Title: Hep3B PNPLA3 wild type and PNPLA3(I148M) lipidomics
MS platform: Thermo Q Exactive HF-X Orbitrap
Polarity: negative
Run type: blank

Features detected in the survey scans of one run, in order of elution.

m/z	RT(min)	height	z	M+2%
383.3535	16.70	1.8e4	-	-
686.8396	16.70	1.6e4	-	-
229.1080	16.72	2.4e4	-	-
277.1445	16.72	2.2e4	-	-
572.9243	16.72	2.0e4	-	-
679.5512	16.73	3.0e4	-	-
623.5993	16.73	2.2e4	-	-
246.9365	16.73	1.4e4	-	-
488.8937	16.75	3.3e4	-	-
530.3102	16.75	2.4e4	-	-
217.1121	16.75	2.3e4	-	-
336.9418	16.75	2.0e4	-	-
285.2073	16.75	1.9e4	-	-
299.9799	16.75	1.6e4	-	-
290.8656	16.75	1.5e4	-	-
857.5724	16.76	3.1e4	-	-
1007.8982	16.76	3.0e4	-	-
300.9199	16.76	2.6e4	-	-
508.8765	16.76	2.6e4	-	-
248.8884	16.76	2.4e4	-	-
273.9808	16.76	2.3e4	-	-
235.0848	16.76	2.3e4	-	-
424.9114	16.76	1.7e4	-	-
302.8308	16.78	2.8e4	-	-
371.9012	16.78	2.5e4	-	-
229.1443	16.78	2.4e4	-	-
297.1618	16.78	2.2e4	-	-
580.5760	16.78	2.1e4	-	-
210.9159	16.78	2.1e4	-	-
250.9813	16.78	1.7e4	-	-
328.9037	16.79	3.3e4	-	-
215.1286	16.79	2.9e4	-	-
510.8812	16.79	2.8e4	-	-
862.5954	16.79	2.6e4	-	-
230.9039	16.80	2.1e4	-	-
716.6170	16.80	2.0e4	-	-
273.0340	16.80	1.4e4	-	-
1008.8982	16.82	3.6e4	-	-
1143.8487	16.82	2.6e4	-	-
1051.8283	16.82	2.5e4	-	-
608.8942	16.82	2.3e4	-	-
328.9804	16.82	2.0e4	-	-
384.9213	16.83	2.1e4	-	-
484.4457	16.85	1.7e4	-	-
795.6336	16.86	2.9e4	-	-
525.4899	16.86	2.6e4	-	-
442.8944	16.86	2.4e4	-	-
383.3533	16.86	2.1e4	-	-
333.9380	16.86	1.9e4	-	-
215.0047	16.86	1.9e4	-	-
229.1078	16.86	1.7e4	-	-
312.8882	16.88	2.1e4	-	-
239.1289	16.88	2.0e4	-	-
313.1647	16.88	1.7e4	-	-
469.4263	16.88	1.5e4	-	-
751.5687	16.90	2.4e4	-	-
248.9450	16.91	2.7e4	-	-
658.4779	16.91	2.0e4	-	-
457.3888	16.91	1.4e4	-	-
232.9144	16.91	1.4e4	-	-
758.6454	16.93	2.9e4	-	-
298.9573	16.93	2.4e4	-	-
816.6071	16.93	2.3e4	-	-
257.1760	16.93	2.1e4	-	-
741.5701	16.94	2.4e4	-	-
724.8733	16.94	2.3e4	-	-
581.5518	16.94	1.9e4	-	-
541.4835	16.94	1.9e4	-	-
511.5002	16.96	2.1e4	-	-
722.5882	16.97	2.2e4	-	-
317.9654	16.97	1.9e4	-	-
262.9118	16.97	1.6e4	-	-
846.6016	16.99	2.6e4	-	-
540.5082	16.99	2.2e4	-	-
796.6302	16.99	1.8e4	-	-
235.0848	16.99	1.6e4	-	-
639.5937	17.00	1.9e4	-	-
699.6166	17.00	1.8e4	-	-
245.9836	17.02	3.1e4	-	-
862.5944	17.02	2.7e4	-	-
568.5399	17.02	1.7e4	-	-
550.8650	17.03	2.1e4	-	-
578.8687	17.03	2.1e4	-	-
404.9294	17.03	2.0e4	-	-
435.8937	17.03	1.8e4	-	-
508.8763	17.03	1.6e4	-	-
285.2072	17.05	2.4e4	-	-
472.9171	17.05	2.1e4	-	-
530.8673	17.05	1.8e4	-	-
641.4814	17.06	2.3e4	-	-
286.0268	17.06	2.1e4	-	-
260.9929	17.06	1.7e4	-	-
258.9173	17.06	1.5e4	-	-
426.4037	17.08	2.7e4	-	-
249.0326	17.08	2.5e4	-	-
407.1689	17.08	2.1e4	-	-
330.0362	17.08	2.0e4	-	-
215.0047	17.08	1.9e4	-	-
250.9814	17.08	1.7e4	-	-
753.5766	17.09	2.8e4	-	-
